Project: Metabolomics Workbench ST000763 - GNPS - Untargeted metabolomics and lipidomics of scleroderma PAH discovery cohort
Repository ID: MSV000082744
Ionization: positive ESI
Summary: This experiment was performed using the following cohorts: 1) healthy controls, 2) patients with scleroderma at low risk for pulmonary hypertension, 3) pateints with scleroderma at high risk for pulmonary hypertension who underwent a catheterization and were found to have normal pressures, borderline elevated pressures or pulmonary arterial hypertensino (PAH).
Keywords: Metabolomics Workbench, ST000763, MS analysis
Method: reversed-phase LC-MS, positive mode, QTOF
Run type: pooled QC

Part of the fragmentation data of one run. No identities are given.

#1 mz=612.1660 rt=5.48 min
mz,intensity
612.170,100
281.054,65
355.072,48
297.078,24
223.064,23
595.138,14
207.021,6
373.090,5
299.055,5
297.099,5

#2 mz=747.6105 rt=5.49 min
mz,intensity
747.600,100
689.559,67
184.073,62
729.587,6
491.358,2
729.566,2
742.556,1
717.510,1
741.547,1
730.532,1

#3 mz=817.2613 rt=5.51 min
mz,intensity
817.254,100
730.537,15
800.507,8
804.548,6
59.066,5
723.532,5
219.170,4
59.060,2
179.110,1

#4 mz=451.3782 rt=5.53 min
mz,intensity
451.375,100
352.357,79
409.328,50
165.093,29
356.937,23
177.093,19
251.168,16
368.198,14
434.263,13
100.113,10

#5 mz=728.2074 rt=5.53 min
mz,intensity
184.073,100
725.543,5
725.589,5
185.074,5
124.999,3
703.590,2
666.493,2
666.524,2

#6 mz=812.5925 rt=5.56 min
mz,intensity
754.540,100
812.601,45
184.074,19
794.608,14
752.529,6
627.521,3
502.336,2
569.455,1
752.488,1

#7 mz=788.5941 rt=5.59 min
mz,intensity
730.540,100
788.592,27
184.074,17
729.443,1

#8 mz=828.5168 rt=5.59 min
mz,intensity
810.600,100
610.334,30
184.075,28
769.469,28
645.472,15
768.491,9
809.600,8
185.077,6
644.457,5
502.312,4

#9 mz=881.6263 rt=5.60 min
mz,intensity
780.554,100
782.511,14
821.540,12
627.279,11
782.600,9
782.568,9
781.556,8
219.183,8
840.483,8
821.410,6

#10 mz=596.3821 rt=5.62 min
mz,intensity
596.384,100
551.330,44
495.265,37
383.150,16
439.203,10
439.194,9
429.085,6
439.215,2

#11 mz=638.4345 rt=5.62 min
mz,intensity
621.314,100
509.188,25
638.440,16
565.240,14
88.113,5
453.124,5
565.264,5
279.115,4
271.208,3
335.178,3

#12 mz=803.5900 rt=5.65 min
mz,intensity
219.176,100
220.179,80
786.537,28
221.182,26
744.467,6
620.478,6
730.478,4
203.144,2
204.147,2
801.000,1

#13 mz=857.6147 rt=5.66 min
mz,intensity
756.557,100
758.560,96
184.073,75
813.519,46
757.548,37
580.528,26
579.532,21
185.077,21
186.077,20
74.098,16

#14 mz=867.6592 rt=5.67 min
mz,intensity
780.558,100
184.070,13
809.577,7
807.544,7
590.526,4
808.605,2
831.531,2
815.504,2
807.495,2
100.111,1

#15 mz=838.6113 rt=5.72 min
mz,intensity
780.557,100
838.607,21
184.074,14
578.530,2

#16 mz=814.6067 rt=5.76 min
mz,intensity
756.556,100
814.607,17
184.074,15
755.466,1
631.469,1

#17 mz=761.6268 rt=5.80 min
mz,intensity
703.578,100
184.074,27
761.626,15

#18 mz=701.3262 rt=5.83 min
mz,intensity
184.074,100
701.317,13
125.002,6
264.264,4

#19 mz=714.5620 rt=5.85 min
mz,intensity
573.490,100
703.576,19
184.075,17
666.486,9
542.487,5
599.505,2
697.435,1
306.282,1

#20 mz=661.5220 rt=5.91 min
mz,intensity
520.511,100
661.529,77
502.501,33
643.516,13
264.272,13
600.482,9
280.264,7
659.429,2
256.258,1
643.542,1

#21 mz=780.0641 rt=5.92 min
mz,intensity
184.074,100
596.477,19
720.474,15
780.059,10
751.590,6
596.453,6
719.457,5
597.479,4
146.978,4
721.476,4

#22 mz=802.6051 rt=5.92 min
mz,intensity
744.551,100
619.471,50
219.176,48
743.465,39
220.179,21
184.073,21
502.332,6
785.540,5
603.538,4
503.333,4

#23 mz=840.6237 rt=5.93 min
mz,intensity
782.574,100
840.617,28
184.074,14
627.535,1

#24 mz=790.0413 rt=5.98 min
mz,intensity
790.051,100
751.576,97
732.555,60
731.596,33
184.074,31
692.509,19
568.508,19
648.529,15
645.489,13
752.589,13

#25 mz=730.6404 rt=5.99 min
mz,intensity
184.073,100
185.076,27
712.583,7
125.000,4
728.266,2
86.098,2

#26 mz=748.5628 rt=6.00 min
mz,intensity
748.562,100
528.521,14
649.388,13
184.075,12
386.291,7
719.040,5
649.365,4
337.273,4
546.522,3
528.544,3

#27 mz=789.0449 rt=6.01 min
mz,intensity
789.041,100
730.602,16
478.325,13
647.505,8
603.540,6
184.070,4
478.345,4
660.431,4
729.497,3
661.929,3

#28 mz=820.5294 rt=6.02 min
mz,intensity
733.556,100
184.073,81
820.532,54
761.457,9
761.424,6
812.596,3

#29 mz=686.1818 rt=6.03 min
mz,intensity
355.071,100
686.184,88
371.104,54
281.051,35
223.064,20
429.093,16
297.083,13
267.002,12
207.031,9
447.101,7

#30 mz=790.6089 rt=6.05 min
mz,intensity
732.557,100
184.073,28
649.523,18
752.583,2
603.526,2
757.564,2
604.524,2
605.544,1
369.351,1
604.545,1
